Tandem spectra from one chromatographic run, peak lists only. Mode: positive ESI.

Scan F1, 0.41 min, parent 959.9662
m/z (Th)	Rel. Int.
203.0531	269
207.1010	58
226.0426	53
227.9212	65
229.9247	89
302.1155	90
316.1394	64
383.1064	107
545.9771	57
597.8915	58
653.0481	73
922.0037	211
957.9804	123
959.9696	999

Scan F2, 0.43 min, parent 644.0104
m/z (Th)	Rel. Int.
126.9671	78
143.0314	104
188.0667	93
212.9481	81
236.9995	74
303.0418	93
338.0327	72
342.0905	74
375.0505	78
393.9667	74
425.9509	85
428.0326	119
517.9218	102
644.0134	999

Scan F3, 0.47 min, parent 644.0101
m/z (Th)	Rel. Int.
203.0495	185
206.9770	107
224.0711	115
226.0423	250
307.0204	138
316.1439	126
327.9656	129
338.1149	109
379.6541	115
409.0909	115
430.0238	157
445.1158	123
479.0007	123
644.0104	999

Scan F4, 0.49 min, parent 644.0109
m/z (Th)	Rel. Int.
174.9666	122
176.0704	153
209.0888	125
226.0474	107
284.8703	116
293.9524	98
307.1008	98
319.9848	122
379.0831	101
388.0659	107
394.0236	113
461.1397	119
539.1140	101
644.0070	999

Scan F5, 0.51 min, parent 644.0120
m/z (Th)	Rel. Int.
123.0444	81
203.0588	97
226.0439	244
283.9994	144
384.0193	103
401.0961	110
460.9423	85
463.2118	103
475.9982	97
512.1700	119
542.9412	100
573.0319	94
584.7784	85
644.0037	999

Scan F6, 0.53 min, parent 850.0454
m/z (Th)	Rel. Int.
111.9763	38
183.9486	57
185.9473	47
196.1028	39
264.9362	36
320.9706	44
583.9813	51
665.2422	36
675.9829	87
807.9232	68
808.0060	999
808.9480	47
809.0094	201
809.9536	37

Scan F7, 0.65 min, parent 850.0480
m/z (Th)	Rel. Int.
248.9217	58
316.1414	97
319.9323	75
320.9106	86
332.1032	52
359.9407	51
373.6736	54
404.9587	48
543.9598	64
559.9624	57
655.9745	56
675.9869	49
808.0045	999
809.0089	120

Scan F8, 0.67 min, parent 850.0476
m/z (Th)	Rel. Int.
210.0476	78
227.1336	62
319.9341	90
389.0551	59
472.9611	93
543.9507	82
563.9610	87
655.9608	65
675.9752	81
696.0129	62
807.9279	90
808.0012	999
809.0117	124
850.0410	116

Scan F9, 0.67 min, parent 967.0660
m/z (Th)	Rel. Int.
178.1270	86
203.0477	71
385.2147	77
428.8811	65
568.9069	65
625.9028	73
645.8430	65
677.9722	134
705.7245	77
728.5595	69
789.9933	121
921.9312	80
922.0073	999
923.0232	266

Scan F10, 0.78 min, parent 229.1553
m/z (Th)	Rel. Int.
84.9593	243
107.0502	186
125.9862	170
127.1494	142
128.9571	142
140.0414	146
142.0849	178
154.0570	186
159.9661	162
168.9304	206
190.0209	170
211.2130	142
227.0535	166
229.1574	999

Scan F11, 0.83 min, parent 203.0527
m/z (Th)	Rel. Int.
84.9588	242
113.9638	264
118.9416	210
131.9714	79
136.9521	177
141.9572	129
148.0205	81
149.9871	87
159.9663	242
160.9861	113
163.1150	113
178.9830	135
185.0496	81
203.0536	999

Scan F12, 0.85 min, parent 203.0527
m/z (Th)	Rel. Int.
83.0224	161
97.9702	165
118.9419	288
119.9497	203
121.0996	158
136.9559	299
141.9583	807
153.0828	151
159.9713	707
163.0317	206
174.0139	213
178.9973	261
197.0179	192
203.0509	999

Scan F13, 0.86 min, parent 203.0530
m/z (Th)	Rel. Int.
84.9586	290
97.9701	272
113.9649	272
118.9408	358
134.9894	95
136.9526	144
141.9579	711
142.9810	121
144.0734	95
159.9697	706
178.8649	91
179.0050	188
188.0715	144
203.0542	999

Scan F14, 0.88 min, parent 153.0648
m/z (Th)	Rel. Int.
93.0336	116
110.0594	59
119.0146	73
120.0192	114
134.9872	54
135.0455	65
135.1027	67
153.0644	999

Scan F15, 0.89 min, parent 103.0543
m/z (Th)	Rel. Int.
77.0397	85
84.0793	99
84.9612	345
95.0488	57
103.0527	999

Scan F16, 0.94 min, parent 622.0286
m/z (Th)	Rel. Int.
204.9769	21
225.9430	25
229.9215	47
245.9376	22
246.9187	47
287.9501	31
289.9521	22
333.9260	20
351.9616	40
393.9634	28
477.9980	43
540.0048	100
558.0190	67
622.0294	999

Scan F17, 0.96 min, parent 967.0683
m/z (Th)	Rel. Int.
210.0494	226
229.9227	164
234.9658	142
247.9339	150
399.0155	146
419.0410	157
491.2972	153
505.0284	135
525.9429	164
563.9678	175
565.9575	139
587.3499	146
922.0206	999
923.0223	233

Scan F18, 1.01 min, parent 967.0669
m/z (Th)	Rel. Int.
136.0720	87
163.9454	131
203.0516	174
239.0855	120
247.9317	136
281.0609	120
301.9488	87
405.0389	90
471.8569	100
565.9733	90
819.9561	95
922.0182	999
923.0132	200
924.0192	92

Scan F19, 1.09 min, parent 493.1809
m/z (Th)	Rel. Int.
120.0815	495
145.0182	92
152.0696	273
166.0632	80
166.0876	999
167.0891	244
230.0522	82
254.0378	101
260.9320	130
274.0375	121
337.9580	123
343.2725	89
375.6836	82
391.1813	106

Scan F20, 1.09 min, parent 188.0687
m/z (Th)	Rel. Int.
85.0636	150
100.9304	139
116.9532	146
128.9453	135
131.0513	131
141.9618	226
145.9554	222
146.0599	273
150.9615	200
159.9657	146
163.9442	175
163.9643	128
165.0587	211
188.0678	999

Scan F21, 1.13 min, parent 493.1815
m/z (Th)	Rel. Int.
104.0572	36
120.0801	684
121.0849	96
152.0692	270
166.0857	999
167.0897	217
168.0925	49
176.0158	52
182.0804	34
226.9704	34
263.0460	52
328.1088	36
335.0558	38
343.0094	44

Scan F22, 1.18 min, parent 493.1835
m/z (Th)	Rel. Int.
120.0799	656
121.0847	38
131.0515	57
149.0564	46
152.0686	213
166.0580	35
166.0871	999
194.9758	57
328.1107	76
329.1085	35
372.1028	38
377.0504	43
407.1030	46
474.0021	43

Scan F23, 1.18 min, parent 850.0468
m/z (Th)	Rel. Int.
227.9281	65
228.9056	82
247.0041	76
248.9206	60
275.9854	82
432.9408	61
451.9687	64
457.4593	57
463.9554	70
544.9631	66
563.9580	130
808.0001	999
809.0131	155
850.0499	148

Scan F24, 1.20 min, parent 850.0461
m/z (Th)	Rel. Int.
174.0534	64
175.9875	93
186.9369	67
230.9228	60
269.0206	79
384.0815	71
391.9337	65
465.9388	67
635.0153	63
675.9797	186
693.4371	60
808.0058	999
808.9971	248
850.0427	216

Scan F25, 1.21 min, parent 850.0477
m/z (Th)	Rel. Int.
227.9184	69
228.9118	84
275.9901	82
297.9326	86
418.4281	76
431.9460	91
451.0175	72
451.9542	62
523.9716	77
524.0298	59
563.9854	68
808.0013	999
808.9991	127
850.0500	228

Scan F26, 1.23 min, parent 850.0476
m/z (Th)	Rel. Int.
175.9866	118
235.9753	69
247.9360	113
317.9409	104
340.9236	67
358.1754	95
452.0075	81
458.5031	70
563.9736	100
573.0521	72
627.9307	97
807.9356	181
807.9980	999
809.0166	109

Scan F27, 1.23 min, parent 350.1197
m/z (Th)	Rel. Int.
82.0264	63
140.0750	74
174.0522	79
185.1276	61
188.0678	138
204.0568	75
230.0870	72
237.0626	88
247.0116	74
252.0990	63
306.0055	68
330.1715	64
332.1148	105
350.1232	999

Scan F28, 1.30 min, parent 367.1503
m/z (Th)	Rel. Int.
146.0587	268
172.0636	176
188.0709	999
202.0903	186
205.0959	224
217.0946	232
229.0635	168
229.1004	308
230.0997	180
247.1075	270
259.1165	155
331.1227	220
332.1178	201
349.1401	850

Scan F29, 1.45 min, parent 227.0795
m/z (Th)	Rel. Int.
107.0869	103
116.0692	156
131.0013	118
144.0785	112
146.9632	103
156.0704	100
156.9996	168
159.9587	168
161.0468	109
171.1033	127
204.9675	115
210.0073	130
211.0526	124
227.0806	999

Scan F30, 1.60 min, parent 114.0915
m/z (Th)	Rel. Int.
90.9496	87
114.0917	999

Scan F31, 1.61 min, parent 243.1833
m/z (Th)	Rel. Int.
84.9586	70
97.9683	87
102.0928	398
113.9626	72
116.9618	81
123.1138	91
141.9568	137
147.9677	87
185.0796	126
185.9776	76
191.0512	70
199.0827	305
219.0089	85
243.1848	999

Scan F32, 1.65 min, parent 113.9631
m/z (Th)	Rel. Int.
88.0196	384
90.0142	169
90.9480	815
97.0626	85
99.0286	376
100.9376	192
113.9627	999

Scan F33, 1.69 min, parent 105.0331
m/z (Th)	Rel. Int.
81.0323	52
105.0332	999

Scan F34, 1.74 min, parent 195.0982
m/z (Th)	Rel. Int.
110.0730	269
113.9394	193
113.9628	251
126.0418	269
126.0753	210
129.9957	234
138.0665	999
152.0706	210
153.0475	234
153.0820	280
155.0134	245
169.1381	298
172.9937	245
179.9228	204

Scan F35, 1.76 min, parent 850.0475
m/z (Th)	Rel. Int.
343.8966	56
356.9583	55
359.9452	92
449.9607	62
467.1691	57
467.9347	73
543.9645	73
612.9609	57
663.1070	60
675.9826	63
763.9045	59
808.0038	999
808.9879	162
809.9990	62

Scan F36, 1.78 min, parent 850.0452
m/z (Th)	Rel. Int.
105.0305	84
151.9416	82
175.9883	130
206.0056	82
228.9072	145
248.9155	112
543.9587	92
634.5888	98
655.9905	122
663.2964	108
807.9967	999
808.9968	175
837.2214	88
850.0488	277

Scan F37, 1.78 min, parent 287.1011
m/z (Th)	Rel. Int.
114.0372	110
120.0817	113
140.0875	161
145.9603	170
162.1084	132
166.0856	120
167.1206	135
177.1071	123
198.0951	110
216.9551	139
245.0685	192
254.1572	123
267.0780	123
287.1038	999

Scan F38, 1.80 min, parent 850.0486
m/z (Th)	Rel. Int.
120.0820	72
208.9301	82
211.1351	72
217.0616	69
276.9671	69
319.9289	71
578.9260	78
593.3814	69
675.9916	121
693.9889	104
807.9962	999
809.0092	172
847.6713	73
850.0425	223

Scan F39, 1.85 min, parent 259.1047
m/z (Th)	Rel. Int.
99.9886	685
125.0936	392
126.9722	470
135.9644	842
151.0735	548
159.9703	725
166.9770	490
184.0708	431
194.9787	646
199.1549	999
202.1044	646
229.0904	450
234.9549	587
243.1206	411

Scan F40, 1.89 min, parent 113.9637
m/z (Th)	Rel. Int.
86.0679	121
86.0946	124
97.1028	103
100.9425	296
102.0320	165
113.9629	999

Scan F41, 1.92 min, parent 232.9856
m/z (Th)	Rel. Int.
125.9857	137
143.0143	163
145.0156	129
153.0264	279
173.0794	146
175.0357	120
191.9516	107
193.0832	159
204.9769	163
209.0816	137
216.0697	129
217.0159	129
230.0691	129
232.9840	999

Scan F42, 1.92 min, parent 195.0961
m/z (Th)	Rel. Int.
89.0574	71
90.9460	100
113.9622	60
135.0480	275
136.0809	60
138.0668	404
149.0827	60
152.9644	76
154.9895	87
166.9811	58
195.0983	999

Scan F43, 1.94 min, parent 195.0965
m/z (Th)	Rel. Int.
100.9344	220
119.0290	321
128.9839	293
135.0444	348
138.0657	999
152.0571	559
154.9426	495
161.0754	302
161.0963	312
163.0931	348
179.1063	348

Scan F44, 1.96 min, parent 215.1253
m/z (Th)	Rel. Int.
125.9842	130
129.0493	105
129.1025	84
143.0121	95
149.0061	172
149.9426	63
155.1018	49
156.0273	119
162.9999	95
177.0472	112
186.9961	116
188.0464	95
215.1289	999

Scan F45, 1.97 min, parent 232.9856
m/z (Th)	Rel. Int.
84.0421	57
84.9574	108
125.9926	128
151.9396	71
153.0262	54
169.0525	91
176.9268	114
184.0194	102
192.9597	102
196.0664	102
206.9917	45
213.0344	105
213.1157	74
232.9860	999

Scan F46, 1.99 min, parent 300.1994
m/z (Th)	Rel. Int.
123.0796	94
123.1151	98
124.1255	62
143.0957	221
159.0637	88
193.1408	308
202.1070	212
216.1271	65
230.1415	66
245.1519	87
250.0060	72
250.1603	62
272.1784	66
300.1998	999

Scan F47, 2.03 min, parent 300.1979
m/z (Th)	Rel. Int.
109.1012	102
121.1029	99
123.1177	293
144.0637	97
161.0986	86
162.0719	89
193.1408	340
204.1892	81
216.1165	178
227.1423	110
250.1527	301
250.1811	92
298.2044	120
300.1992	999

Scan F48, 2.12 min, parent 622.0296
m/z (Th)	Rel. Int.
125.9903	29
191.9583	29
227.9256	43
244.9281	35
245.9392	29
250.9133	29
267.9389	51
288.9339	27
331.9546	58
455.9985	33
457.9795	27
478.0008	30
540.0059	107
622.0300	999

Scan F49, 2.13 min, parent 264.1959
m/z (Th)	Rel. Int.
81.0715	129
85.1024	125
116.9536	147
132.9777	151
139.0078	195
144.9972	129
182.0878	125
192.9955	136
205.0428	136
228.0174	192
244.9967	147
246.1832	933
247.1762	173
264.1922	999

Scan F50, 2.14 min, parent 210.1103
m/z (Th)	Rel. Int.
78.9934	45
106.9916	38
126.9483	35
126.9943	25
137.0573	86
143.9679	35
155.1531	41
155.9912	36
168.1352	39
171.0381	39
174.1127	51
184.9650	45
187.9852	55
210.1122	999

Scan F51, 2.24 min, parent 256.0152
m/z (Th)	Rel. Int.
81.0710	27
137.0579	31
143.0933	51
151.0170	23
165.0237	51
166.0211	38
169.0457	24
174.9627	26
185.9713	24
198.9639	26
202.1021	23
225.9413	26
237.2230	45
256.0166	999

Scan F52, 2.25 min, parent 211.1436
m/z (Th)	Rel. Int.
84.9578	127
108.9908	96
114.0940	148
125.9824	101
127.0859	107
143.9935	98
150.9357	113
167.9916	93
171.0247	125
183.1478	145
193.0477	90
193.0932	96
202.9837	153
211.1466	999

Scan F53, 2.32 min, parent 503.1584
m/z (Th)	Rel. Int.
201.0427	82
244.0519	111
261.1153	112
275.1305	999
283.0705	171
298.1033	129
300.0974	84
310.0956	107
312.1021	105
327.1266	576
329.1258	193
442.1525	84
457.0650	84
503.1541	663

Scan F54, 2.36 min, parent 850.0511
m/z (Th)	Rel. Int.
191.1416	55
203.0603	71
228.9091	67
247.9309	65
273.1169	103
319.9345	84
431.9430	73
543.9553	60
645.8837	67
676.4233	53
808.0021	999
808.9978	299
810.0014	74
850.0457	193

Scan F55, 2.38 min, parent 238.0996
m/z (Th)	Rel. Int.
85.1004	701
97.0700	680
121.0220	935
123.0352	553
139.0291	468
150.9762	701
161.0143	978
163.0269	595
193.0835	999
193.1255	701
195.1115	766
215.0091	957
238.0964	914

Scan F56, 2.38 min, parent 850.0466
m/z (Th)	Rel. Int.
210.9606	105
245.9408	144
247.9268	99
299.9328	193
429.9472	108
431.9482	105
538.9543	112
675.9761	99
694.9976	146
808.0099	999
808.9239	132
809.0005	308
809.9807	101
850.0408	332

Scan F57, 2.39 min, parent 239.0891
m/z (Th)	Rel. Int.
128.9898	76
137.0970	128
141.9595	116
156.9676	88
160.9716	62
164.0475	78
176.0537	66
179.0054	71
179.0745	57
189.0429	57
215.0594	59
219.9319	69
226.9406	83
239.0923	999

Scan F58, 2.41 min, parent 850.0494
m/z (Th)	Rel. Int.
212.9154	59
227.9226	75
245.9379	69
246.9212	67
317.9362	55
338.9373	74
437.9541	65
543.9567	78
588.8553	55
688.9611	62
808.0015	999
808.9871	203
809.7909	57
850.0618	140

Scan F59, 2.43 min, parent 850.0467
m/z (Th)	Rel. Int.
198.9882	65
228.9102	113
243.9384	88
258.1513	65
304.0698	100
320.0445	78
454.3093	80
678.9831	68
725.2351	71
807.9327	66
807.9996	999
808.9996	139
823.2665	71
850.0484	334

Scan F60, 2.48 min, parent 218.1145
m/z (Th)	Rel. Int.
82.9822	100
114.9598	56
117.0542	64
131.0032	65
143.0133	67
147.9959	60
151.0746	67
153.0233	100
161.1050	73
176.9527	76
176.9857	111
177.9814	89
195.0487	78
218.1172	999

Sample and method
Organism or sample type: Homo sapiens
MS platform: maXis 4G
Preparation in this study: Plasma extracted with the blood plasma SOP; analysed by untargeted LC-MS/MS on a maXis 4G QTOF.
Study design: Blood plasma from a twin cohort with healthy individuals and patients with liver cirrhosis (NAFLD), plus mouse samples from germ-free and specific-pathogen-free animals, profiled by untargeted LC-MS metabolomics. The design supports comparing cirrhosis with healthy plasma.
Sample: material: blood plasma; clinical group: liver cirrhosis
Data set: Nobel twin study blood plasma
Repository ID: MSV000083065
